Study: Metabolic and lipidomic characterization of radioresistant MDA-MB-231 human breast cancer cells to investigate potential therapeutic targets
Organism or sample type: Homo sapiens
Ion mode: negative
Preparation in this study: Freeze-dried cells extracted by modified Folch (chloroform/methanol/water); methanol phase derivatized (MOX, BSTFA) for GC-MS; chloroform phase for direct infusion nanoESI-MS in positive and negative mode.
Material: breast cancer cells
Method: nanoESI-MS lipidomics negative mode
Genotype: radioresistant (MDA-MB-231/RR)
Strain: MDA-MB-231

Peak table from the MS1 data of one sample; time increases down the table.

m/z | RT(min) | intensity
583.1 | 1.47 | 6.8e3
596.2 | 1.47 | 6.8e3
559.4 | 1.47 | 5.3e3
511.1 | 1.47 | 4.6e3
758.1 | 1.47 | 4.4e3
581.1 | 1.47 | 3.8e3
510.0 | 1.47 | 3.1e3
592.6 | 1.47 | 3.1e3
808.1 | 1.48 | 6.8e3
887.6 | 1.48 | 6.2e3
748.6 | 1.48 | 6.1e3
719.6 | 1.48 | 4.2e3
833.4 | 1.48 | 3.8e3
866.5 | 1.48 | 3.4e3
1042.5 | 1.48 | 3.3e3
1065.0 | 1.48 | 3.3e3
1061.3 | 1.48 | 2.8e3
889.6 | 1.48 | 2.8e3
628.0 | 1.48 | 2.8e3
593.5 | 1.48 | 3.8e3
1040.7 | 1.48 | 3.2e3
865.5 | 1.48 | 2.8e3
550.2 | 1.48 | 4.9e3
1068.1 | 1.48 | 3.8e3
632.9 | 1.48 | 3.7e3
837.5 | 1.48 | 2.9e3
1069.9 | 1.48 | 2.8e3
1064.2 | 1.48 | 2.8e3
883.6 | 1.48 | 3.4e3
773.6 | 1.48 | 2.8e3
561.7 | 1.48 | 6.1e3
597.8 | 1.48 | 3.7e3
1064.9 | 1.48 | 3.4e3
616.7 | 1.48 | 3.3e3
576.0 | 1.49 | 5.7e3
810.1 | 1.49 | 4.1e3
1040.7 | 1.49 | 3.7e3
1042.5 | 1.49 | 3.2e3
791.5 | 1.49 | 2.7e3
611.1 | 1.49 | 6.7e3
594.8 | 1.49 | 5.4e3
599.2 | 1.49 | 4.2e3
589.8 | 1.49 | 3.7e3
569.1 | 1.49 | 3.1e3
642.2 | 1.49 | 2.9e3
1056.2 | 1.49 | 2.7e3
577.9 | 1.49 | 6.1e3
615.6 | 1.49 | 4.1e3
750.7 | 1.49 | 3.9e3
806.0 | 1.49 | 3.6e3
1038.1 | 1.49 | 2.9e3
838.5 | 1.49 | 2.7e3
610.0 | 1.49 | 6.7e3
863.7 | 1.49 | 5.2e3
509.0 | 1.49 | 5.0e3
558.7 | 1.50 | 6.7e3
566.9 | 1.50 | 3.8e3
1063.1 | 1.50 | 3.5e3
1038.6 | 1.50 | 3.2e3
591.5 | 1.50 | 3.0e3
533.4 | 1.50 | 3.0e3
1065.3 | 1.50 | 2.9e3
595.1 | 1.50 | 6.0e3
611.5 | 1.50 | 5.7e3
812.4 | 1.50 | 3.1e3
596.9 | 1.50 | 4.0e3
598.0 | 1.50 | 4.0e3
775.6 | 1.50 | 3.8e3
1062.3 | 1.50 | 3.2e3
589.5 | 1.50 | 2.9e3
634.1 | 1.50 | 4.8e3
757.8 | 1.50 | 4.4e3
888.6 | 1.50 | 3.9e3
762.5 | 1.50 | 3.7e3
539.8 | 1.50 | 3.2e3
632.5 | 1.50 | 3.2e3
764.4 | 1.50 | 2.8e3
640.0 | 1.50 | 4.4e3
631.8 | 1.50 | 4.2e3
549.7 | 1.50 | 4.0e3
511.3 | 1.50 | 3.8e3
777.5 | 1.50 | 2.9e3
609.1 | 1.51 | 6.5e3
590.1 | 1.51 | 5.8e3
1064.9 | 1.51 | 3.2e3
617.7 | 1.51 | 3.2e3
791.4 | 1.51 | 3.1e3
1096.4 | 1.51 | 2.8e3
1066.8 | 1.51 | 4.9e3
511.0 | 1.51 | 4.3e3
593.2 | 1.51 | 3.6e3
1068.5 | 1.51 | 3.5e3
1058.7 | 1.51 | 2.9e3
765.2 | 1.51 | 2.8e3
533.2 | 1.51 | 2.8e3
861.6 | 1.51 | 4.0e3
623.7 | 1.51 | 3.4e3
832.7 | 1.51 | 3.3e3
534.0 | 1.51 | 3.3e3
767.7 | 1.51 | 2.8e3
